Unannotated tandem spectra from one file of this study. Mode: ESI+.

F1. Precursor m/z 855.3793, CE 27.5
#1 287.0550/100
#2 433.1133/6
#3 79.0550/4
#4 81.0707/3
#5 93.0705/3
#6 67.0551/3
#7 153.0184/2
#8 288.0587/2
#9 95.0861/2
#10 91.0548/2

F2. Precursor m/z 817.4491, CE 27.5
#1 817.4506/100
#2 81.0705/2
#3 67.0551/1
#4 79.0549/1
#5 101.0426/1
#6 93.0701/1
#7 264.0186/1
#8 507.2344/1
#9 752.6307/1
#10 61.0365/1
#11 510.8809/1
#12 56.9917/1
#13 262.9908/1
#14 487.0171/1

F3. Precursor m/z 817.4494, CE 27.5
#1 817.4497/100
#2 70.1030/3
#3 507.2361/1
#4 313.2744/1
#5 81.0706/1
#6 109.1015/1
#7 91.0549/1
#8 64.9813/1
#9 96.1068/1

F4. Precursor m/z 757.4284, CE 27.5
#1 184.0734/100
#2 757.4282/62
#3 86.0971/33
#4 125.0001/23
#5 185.0767/10
#6 585.4524/7
#7 60.0816/6
#8 71.0737/4
#9 87.1004/4
#10 98.9846/3
#11 70.8999/3
#12 79.0548/2
#13 104.1077/2
#14 55.0551/2

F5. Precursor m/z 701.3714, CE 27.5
#1 701.3717/100
#2 539.3193/18
#3 347.0952/1
#4 93.0704/1
#5 540.3147/1
#6 185.0415/1
#7 345.0928/1
#8 118.0738/1
#9 122.0566/1
#10 133.1017/1
#11 187.0663/1
#12 392.3743/1

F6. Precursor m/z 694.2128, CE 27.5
#1 299.0551/100
#2 416.1129/37
#3 73.0292/5
#4 121.0287/5
#5 229.0498/4
#6 300.0591/3

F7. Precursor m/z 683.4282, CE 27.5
#1 683.4302/100
#2 67.0549/10
#3 57.0707/7
#4 79.0549/7
#5 81.0705/7
#6 95.0862/7
#7 119.0860/7
#8 93.0704/7
#9 55.0551/7
#10 69.0705/6
#11 105.0702/6
#12 585.4416/6
#13 83.0862/5
#14 131.0860/5

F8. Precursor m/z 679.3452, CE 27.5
#1 679.3450/100
#2 67.0550/5
#3 91.0551/4
#4 55.0551/4
#5 79.0550/4
#6 119.0859/4
#7 93.0707/3
#8 81.0705/3
#9 133.0859/3
#10 105.0703/2
#11 131.0853/2
#12 69.0708/2
#13 83.0860/2
#14 405.8727/2

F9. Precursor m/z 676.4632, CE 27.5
#1 136.0619/100
#2 81.0342/7
#3 676.4630/6
#4 57.0708/3
#5 267.1595/3
#6 313.2733/3
#7 67.0551/3
#8 81.0706/3
#9 95.0861/3
#10 95.0496/2
#11 658.4542/2
#12 83.0861/2
#13 91.0549/2

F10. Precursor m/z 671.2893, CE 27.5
#1 671.2896/100
#2 449.1961/16
#3 521.2587/10
#4 581.2791/9
#5 421.2026/7
#6 435.2197/7
#7 423.2188/5
#8 434.2118/5
#9 407.2286/5
#10 611.2718/5
#11 464.2198/4
#12 463.2121/4
#13 393.2098/3
#14 419.1840/3

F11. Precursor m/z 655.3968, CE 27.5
#1 655.3960/100
#2 67.0549/13
#3 311.2576/10
#4 93.0705/9
#5 83.0862/9
#6 55.0551/9
#7 91.0548/9
#8 312.2622/9
#9 69.0705/8
#10 81.0706/8
#11 95.0859/8
#12 611.2851/8
#13 79.0549/7
#14 620.4594/7

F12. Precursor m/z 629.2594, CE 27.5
#1 569.2398/100
#2 629.2582/87
#3 482.1919/47
#4 553.2209/39
#5 467.1698/36
#6 455.2083/36
#7 453.1546/29
#8 468.1758/12
#9 440.1852/9
#10 481.1884/8
#11 439.1799/8
#12 570.2429/7
#13 483.1959/7
#14 425.1614/5

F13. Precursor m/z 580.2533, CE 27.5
#1 136.0619/100
#2 348.0703/27
#3 97.0290/4

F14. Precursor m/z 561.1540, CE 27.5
#1 130.0652/100

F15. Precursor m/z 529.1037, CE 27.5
#1 413.0930/100
#2 163.0390/52
#3 173.0297/52
#4 281.0513/50
#5 221.0298/48
#6 133.0349/41
#7 305.0720/35
#8 263.0396/26
#9 191.0402/22
#10 119.0193/21
#11 394.9562/17
#12 256.9625/13
#13 161.0295/12
#14 239.0421/12

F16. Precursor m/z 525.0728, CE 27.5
#1 221.0296/100
#2 163.0391/93
#3 281.0511/26
#4 319.0276/19
#5 173.0296/18
#6 239.0418/17
#7 135.0444/16
#8 263.0404/13
#9 119.0193/12
#10 145.0277/11
#11 427.0706/10
#12 311.0611/10
#13 189.0242/10
#14 199.0090/9

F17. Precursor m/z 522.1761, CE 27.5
#1 130.0653/100

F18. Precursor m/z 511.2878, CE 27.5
#1 511.2881/100
#2 131.0858/1
#3 181.1852/1
#4 363.0216/1

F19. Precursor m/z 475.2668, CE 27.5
#1 475.2663/100
#2 81.0705/4
#3 67.0549/3
#4 79.0549/2
#5 238.1811/2
#6 91.0546/2
#7 105.0699/2
#8 93.0703/2
#9 95.0858/2
#10 55.0549/2
#11 113.1256/1
#12 119.0855/1
#13 223.1968/1
#14 463.2116/1

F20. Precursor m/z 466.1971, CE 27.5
#1 130.0653/100
#2 306.0971/10
#3 131.0687/2

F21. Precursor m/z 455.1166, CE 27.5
#1 455.1165/100
#2 70.9782/2
#3 52.0749/1
#4 63.0594/1
#5 128.1521/1

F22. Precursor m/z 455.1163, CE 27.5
#1 455.1164/100
#2 70.9793/2
#3 117.9980/1
#4 201.9621/1
#5 57.0097/1

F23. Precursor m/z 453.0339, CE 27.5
#1 193.0022/100
#2 174.9916/62
#3 163.0393/48
#4 56.9657/41
#5 221.0296/35
#6 355.0328/31
#7 237.0071/23
#8 146.9966/19
#9 128.9861/19
#10 255.0179/17
#11 337.0212/15
#12 273.0285/12
#13 319.0321/12
#14 135.0443/12

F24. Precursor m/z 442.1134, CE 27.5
#1 262.0863/100
#2 290.0811/73
#3 424.1028/15
#4 216.0809/9
#5 152.0567/8
#6 234.0908/4
#7 238.0863/4
#8 70.0661/4
#9 263.0919/4
#10 220.0760/4
#11 236.0708/4
#12 308.0919/3
#13 192.0811/3
#14 244.0766/3

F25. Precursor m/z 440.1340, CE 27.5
#1 130.0653/100
#2 315.1335/4

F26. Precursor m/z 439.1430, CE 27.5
#1 439.1425/100
#2 277.0895/26
#3 112.8960/1
#4 70.9904/1
#5 94.9300/1
#6 96.9224/1
#7 278.0917/1
#8 295.0864/1

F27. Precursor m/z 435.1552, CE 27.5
#1 130.0653/100
#2 318.0966/3
#3 143.0732/3

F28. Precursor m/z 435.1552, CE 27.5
#1 130.0653/100

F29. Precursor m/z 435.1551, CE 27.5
#1 130.0653/100
#2 306.0970/2

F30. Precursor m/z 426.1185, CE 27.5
#1 130.0654/100

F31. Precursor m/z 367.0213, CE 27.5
#1 261.0307/100
#2 219.0202/24
#3 177.0096/17
#4 119.0193/7
#5 243.0200/7
#6 302.0118/6
#7 262.0323/4
#8 284.0012/4
#9 344.0226/3
#10 301.0107/3
#11 217.0410/3
#12 284.0466/2
#13 225.0087/2
#14 137.0296/2

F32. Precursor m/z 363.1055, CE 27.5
#1 119.0192/100
#2 217.0195/80
#3 147.0439/79
#4 145.0348/64
#5 173.0296/54
#6 131.0190/53
#7 331.0508/44
#8 133.0348/43
#9 101.0088/35
#10 235.0301/33
#11 189.0244/33
#12 199.0084/24
#13 155.0188/20
#14 149.0293/20

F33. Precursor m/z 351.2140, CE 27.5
#1 351.2141/100
#2 70.0183/3
#3 81.0707/1
#4 215.1131/1
#5 88.0698/1
#6 120.9793/1
#7 130.1694/1
#8 142.9674/1

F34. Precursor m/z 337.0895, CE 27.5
#1 94.9302/100
#2 337.0874/64
#3 319.0093/35
#4 217.0193/22
#5 221.9566/17
#6 145.0348/12
#7 173.0298/9
#8 300.9990/9
#9 131.0190/9
#10 235.0303/8
#11 174.9913/6
#12 119.0193/6
#13 157.0346/6
#14 155.0191/5

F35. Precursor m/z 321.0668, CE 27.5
#1 219.0351/100
#2 201.0245/54
#3 173.0297/32
#4 131.0192/18
#5 119.0192/15
#6 231.0350/15
#7 213.0245/14
#8 155.0189/12
#9 249.0456/10
#10 101.0089/7
#11 321.0668/7
#12 185.0300/6
#13 113.0086/4
#14 261.0459/4

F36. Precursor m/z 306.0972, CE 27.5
#1 130.0654/100

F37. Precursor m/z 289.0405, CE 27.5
#1 119.0193/100
#2 161.0296/43
#3 133.0347/33
#4 101.0089/30
#5 215.0039/29
#6 187.0089/24
#7 247.0308/24
#8 137.0296/22
#9 143.0191/16
#10 217.0200/16
#11 115.0244/15
#12 131.0192/13
#13 191.0398/13
#14 173.0296/12

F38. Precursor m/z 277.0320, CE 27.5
#1 277.0326/100
#2 70.1026/81
#3 179.9908/20
#4 220.0206/20
#5 78.9819/18

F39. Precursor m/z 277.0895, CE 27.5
#1 277.0894/100
#2 176.0082/1
#3 191.9827/1
#4 119.0189/1

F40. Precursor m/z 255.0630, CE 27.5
#1 123.0556/100
#2 106.0292/6
#3 57.0344/3
#4 80.0501/3
#5 133.0496/2
#6 85.0291/2

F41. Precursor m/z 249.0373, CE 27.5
#1 249.0387/100
#2 71.1276/64
#3 217.5393/63
#4 129.2850/63
#5 126.3836/58
#6 71.1244/57
#7 97.1719/55
#8 141.3649/55
#9 103.3590/54
#10 172.6300/53
#11 98.3142/49
#12 101.6650/47
#13 137.1869/45

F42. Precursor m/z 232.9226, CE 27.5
#1 94.9301/100
#2 190.9120/38
#3 78.9563/38
#4 232.9226/18
#5 161.0294/5
#6 56.9656/4
#7 143.0194/3
#8 208.9971/2
#9 119.0194/2

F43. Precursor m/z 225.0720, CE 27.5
#1 177.0096/100
#2 219.0201/93
#3 119.0192/79
#4 101.0088/23
#5 137.0296/20
#6 142.0350/14
#7 179.0399/12
#8 217.0411/12
#9 158.9986/9
#10 201.0086/8
#11 220.0204/8
#12 161.0298/7
#13 69.9415/7
#14 160.0456/5

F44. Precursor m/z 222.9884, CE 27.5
#1 222.9884/100
#2 200.0404/24
#3 154.0347/18
#4 141.0008/17
#5 131.0189/13
#6 177.0247/13
#7 144.9872/11
#8 144.9987/10
#9 168.0145/10
#10 94.9302/10
#11 100.0248/9
#12 62.9826/7
#13 149.0292/7
#14 195.0355/7

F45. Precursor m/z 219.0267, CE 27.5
#1 219.0270/100
#2 70.7796/77
#3 114.1858/35
#4 59.2888/35
#5 197.9679/32
#6 66.2609/32
#7 79.3772/32
#8 96.7469/32
#9 90.6820/32
#10 109.5842/32
#11 134.0199/28
#12 68.3182/27

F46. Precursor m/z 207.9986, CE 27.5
#1 207.9982/100
#2 150.0145/32
#3 78.9562/31
#4 129.9768/13

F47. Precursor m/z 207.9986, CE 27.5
#1 207.9982/100
#2 150.0145/32
#3 78.9562/31
#4 129.9768/13

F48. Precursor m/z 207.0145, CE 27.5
#1 207.0143/100
#2 94.9302/43
#3 71.4812/4
#4 153.5448/3
#5 71.4844/3
#6 107.1606/3
#7 80.7151/3

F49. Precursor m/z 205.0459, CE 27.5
#1 154.0350/100
#2 131.0191/79
#3 172.0456/44
#4 149.0303/37
#5 181.9788/21
#6 56.9657/19
#7 119.9790/18
#8 163.9685/17
#9 78.9528/14
#10 98.9759/12
#11 158.9631/10
#12 113.0086/9
#13 122.9422/9
#14 165.0071/9

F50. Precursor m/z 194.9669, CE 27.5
#1 69.7307/100
#2 194.9667/84
#3 191.2506/26
#4 60.1009/24
#5 98.2151/23
#6 101.0257/23
#7 69.6058/21
#8 54.9493/20

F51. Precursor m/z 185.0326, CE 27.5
#1 70.7765/100
#2 120.0200/98
#3 70.7731/59
#4 79.7436/46
#5 84.5738/43
#6 173.8796/41
#7 79.7826/39
#8 65.5996/38
#9 50.5685/34
#10 52.3140/34

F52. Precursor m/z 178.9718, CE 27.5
#1 133.0347/100
#2 62.9825/56
#3 133.0167/49
#4 156.0511/45
#5 118.9721/43
#6 78.9564/36
#7 115.0244/33
#8 151.0453/33
#9 132.9876/32
#10 84.0819/29
#11 88.9983/24
#12 56.9655/15

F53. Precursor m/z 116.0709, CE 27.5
#1 70.0659/100
#2 116.0709/9

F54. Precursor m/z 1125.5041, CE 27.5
#1 643.2392/100
#2 583.2192/67
#3 441.1932/24
#4 555.2241/22
#5 467.1723/20
#6 496.1711/17
#7 453.1530/13
#8 481.1478/12
#9 468.1784/11
#10 439.1357/10
#11 495.1635/9
#12 644.2415/9
#13 469.1880/9
#14 642.2328/9

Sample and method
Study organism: Raphanus sativus
Acquired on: Q Exactive
Dataset: Reference metabolome of Raphanus sativus, several tissues, redundant spectra removed
